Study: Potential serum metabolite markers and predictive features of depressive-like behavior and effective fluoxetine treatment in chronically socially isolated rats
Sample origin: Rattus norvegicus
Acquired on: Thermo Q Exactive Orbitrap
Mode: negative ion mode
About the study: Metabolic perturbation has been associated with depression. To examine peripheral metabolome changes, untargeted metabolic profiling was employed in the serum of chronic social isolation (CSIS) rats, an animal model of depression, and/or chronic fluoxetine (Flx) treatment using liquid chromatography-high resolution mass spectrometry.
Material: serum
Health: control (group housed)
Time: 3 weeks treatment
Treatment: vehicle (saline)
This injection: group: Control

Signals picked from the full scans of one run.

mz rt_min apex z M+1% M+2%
103.041 10.44 5.2e5 - - -
86.000 10.44 2.4e5 - - -
116.073 10.44 1.2e5 - - -
278.124 10.44 9.6e4 - - -
66.010 10.44 9.1e4 - - -
73.971 10.44 8.8e4 - - -
153.870 10.44 8.6e4 - - -
83.025 10.44 7.7e4 - - -
357.104 10.44 5.8e4 - - -
192.989 10.44 5.3e4 - - -
132.068 10.50 5.6e5 - - -
98.950 10.50 3.4e5 - - -
99.927 10.50 3.1e5 - - -
174.908 10.50 2.6e5 - - -
89.029 10.50 1.0e5 - - -
117.930 10.50 7.1e4 - - -
96.961 10.50 3.6e4 - - -
128.930 10.50 3.6e4 - - -
125.930 10.50 2.1e4 - - -
149.025 10.55 2.1e4 - - -
110.026 10.55 1.9e4 - - -
218.992 10.61 1.6e5 - - -
89.003 10.61 8.6e4 - - -
309.023 10.61 6.3e4 - - -
224.078 10.61 3.6e4 - - -
194.083 10.61 1.6e4 - - -
109.042 10.61 1.3e4 - - -
120.929 10.66 2.4e5 - - -
370.815 10.66 2.3e5 - - -
286.853 10.66 2.3e5 - - -
538.737 10.66 1.9e5 - - -
454.776 10.66 1.8e5 - - -
372.812 10.66 1.5e5 - - -
128.969 10.66 1.4e5 - - -
128.922 10.66 1.4e5 - - -
340.908 10.66 1.4e5 - - -
81.046 10.66 1.3e5 - - -
288.851 10.66 1.3e5 - - -
540.735 10.66 1.3e5 - - -
622.699 10.66 1.2e5 - - -
456.774 10.66 1.2e5 - - -
125.037 10.66 1.2e5 - - -
624.697 10.66 1.1e5 - - -
280.908 10.66 1.1e5 - - -
706.660 10.66 9.6e4 - - -
128.953 10.66 8.7e4 - - -
256.947 10.66 8.2e4 - - -
708.659 10.66 7.8e4 - - -
202.893 10.66 7.5e4 - - -
170.971 10.66 7.0e4 - - -
196.948 10.66 6.4e4 - - -
638.799 10.66 5.1e4 - - -
554.836 10.66 3.8e4 - - -
76.012 10.66 3.4e4 - - -
128.948 10.66 2.9e4 - - -
542.733 10.66 2.6e4 - - -
282.907 10.66 2.1e4 - - -
122.927 10.66 1.7e4 - - -
552.762 10.72 5.9e5 - - -
720.687 10.72 5.3e5 - - -
468.801 10.72 4.5e5 - - -
804.648 10.72 4.0e5 - - -
384.839 10.72 3.9e5 - - -
424.870 10.72 1.5e5 - - -
364.870 10.72 1.4e5 - - -
448.831 10.72 1.2e5 - - -
142.976 10.72 9.9e4 - - -
532.792 10.72 9.4e4 - - -
470.875 10.72 7.2e4 - - -
792.620 10.72 6.5e4 - - -
616.754 10.72 6.4e4 - - -
386.914 10.72 5.5e4 - - -
700.717 10.72 5.4e4 - - -
132.963 10.72 5.3e4 - - -
534.790 10.72 4.7e4 - - -
84.970 10.72 4.6e4 - - -
676.755 10.72 4.4e4 - - -
145.951 10.72 4.3e4 - - -
450.830 10.72 3.9e4 - - -
722.760 10.72 3.4e4 - - -
245.114 10.77 2.5e5 - - -
457.988 10.77 1.6e5 - - -
77.016 10.77 2.0e4 - - -
302.952 10.77 1.9e4 - - -
119.026 10.77 1.5e4 - - -
290.065 10.83 3.6e5 - - -
263.097 10.83 1.4e5 - - -
374.026 10.83 1.1e5 - - -
277.086 10.88 5.4e5 - - -
190.929 10.88 2.3e5 - - -
235.926 10.88 2.0e5 - - -
159.079 10.88 1.7e5 - - -
115.053 10.88 1.7e5 - - -
146.940 10.88 1.0e5 - - -
187.073 10.88 9.4e4 - - -
754.825 10.88 8.0e4 2 98 -
367.208 10.88 5.5e4 - - -
192.929 10.88 4.9e4 - - -
250.130 10.88 4.6e4 - - -
146.925 10.88 2.7e4 - - -
188.934 10.88 2.4e4 - - -
102.950 10.88 2.3e4 - - -
189.932 10.88 2.2e4 - - -
273.145 10.88 2.1e4 - - -
148.045 10.88 1.8e4 - - -
122.001 10.88 1.8e4 - - -
541.334 10.88 1.5e4 - - -
126.032 10.88 1.4e4 - - -
194.925 10.88 1.2e4 - - -
118.006 10.88 1.1e4 - - -
101.025 10.94 4.4e5 - - -
254.016 10.94 3.5e5 - - -
71.014 10.94 3.4e5 - - -
132.068 10.94 3.3e5 - - -
132.869 10.94 2.6e5 - - -
196.075 10.94 1.1e5 - - -
86.000 10.94 1.0e5 - - -
136.864 10.94 7.4e4 - - -
137.035 10.94 5.3e4 - - -
274.091 10.94 4.3e4 - - -
150.999 10.94 3.8e4 - - -
263.017 10.94 3.1e4 - - -
138.032 10.94 2.9e4 - - -
647.289 10.94 2.8e4 - - -
568.362 10.94 1.9e4 - - -
94.005 10.94 1.7e4 - - -
151.041 10.94 1.7e4 - - -
89.042 10.94 1.4e4 - - -
127.041 10.94 1.2e4 - - -
209.056 10.94 1.2e4 - - -
269.088 10.99 4.5e5 1 10 -
697.311 10.99 4.2e5 2 79 -
133.015 10.99 1.6e5 - - -
300.039 10.99 5.8e4 - - -
290.088 10.99 4.6e4 - - -
140.037 10.99 2.8e4 - - -
99.046 10.99 1.9e4 - - -
134.001 10.99 1.6e4 - - -
114.935 10.99 1.3e4 - - -
84.944 10.99 1.1e4 - - -
135.073 10.99 1.1e4 - - -
380.257 10.99 8.4e3 - - -
116.930 11.04 2.8e5 - - -
243.968 11.04 2.6e5 - - -
215.033 11.04 1.7e5 - - -
134.866 11.04 1.6e5 - - -
315.093 11.04 1.1e5 - - -
293.049 11.04 8.5e4 - - -
155.875 11.04 8.0e4 - - -
99.927 11.04 7.2e4 - - -
140.987 11.04 5.3e4 - - -
157.873 11.04 4.5e4 - - -
171.948 11.04 4.4e4 - - -
89.035 11.04 4.3e4 - - -
173.963 11.04 4.0e4 - - -
378.241 11.04 2.9e4 - - -
174.957 11.04 2.6e4 - - -
244.968 11.04 2.5e4 - - -
267.072 11.04 2.0e4 - - -
112.017 11.04 1.9e4 - - -
115.016 11.04 1.7e4 - - -
68.014 11.04 1.2e4 - - -
163.062 11.04 1.1e4 - - -
120.040 11.04 1.0e4 - - -
149.047 11.10 3.2e5 - - -
289.973 11.10 1.1e5 - - -
89.029 11.10 1.1e5 - - -
221.013 11.10 8.1e4 - - -
96.010 11.10 6.8e4 - - -
112.042 11.10 4.2e4 - - -
147.031 11.15 3.2e5 - - -
100.935 11.21 2.8e5 - - -
89.022 11.21 2.2e5 - - -
144.925 11.21 2.1e5 - - -
203.018 11.21 1.2e5 - - -
91.032 11.21 5.3e4 - - -
225.000 11.26 4.2e5 - - -
238.932 11.26 3.5e5 - - -
112.994 11.26 3.5e5 - - -
306.919 11.26 3.2e5 - - -
112.995 11.26 2.6e5 - - -
248.971 11.26 2.6e5 - - -
104.955 11.26 2.5e5 - - -
442.894 11.26 2.4e5 - - -
65.434 11.26 2.0e5 - - -
112.976 11.26 1.9e5 - - -
194.989 11.26 1.5e5 - - -
170.945 11.26 1.5e5 - - -
74.025 11.26 1.4e5 - - -
308.916 11.26 1.4e5 - - -
68.995 11.26 8.5e4 - - -
835.901 11.31 6.1e5 - - -
726.878 11.31 6.1e5 - - -
191.050 11.31 5.2e5 - - -
806.876 11.31 4.5e5 - - -
123.063 11.31 4.5e5 - - -
360.974 11.31 4.3e5 - - -
84.991 11.31 3.7e5 - - -
678.905 11.31 3.5e5 - - -
262.976 11.31 3.4e5 - - -
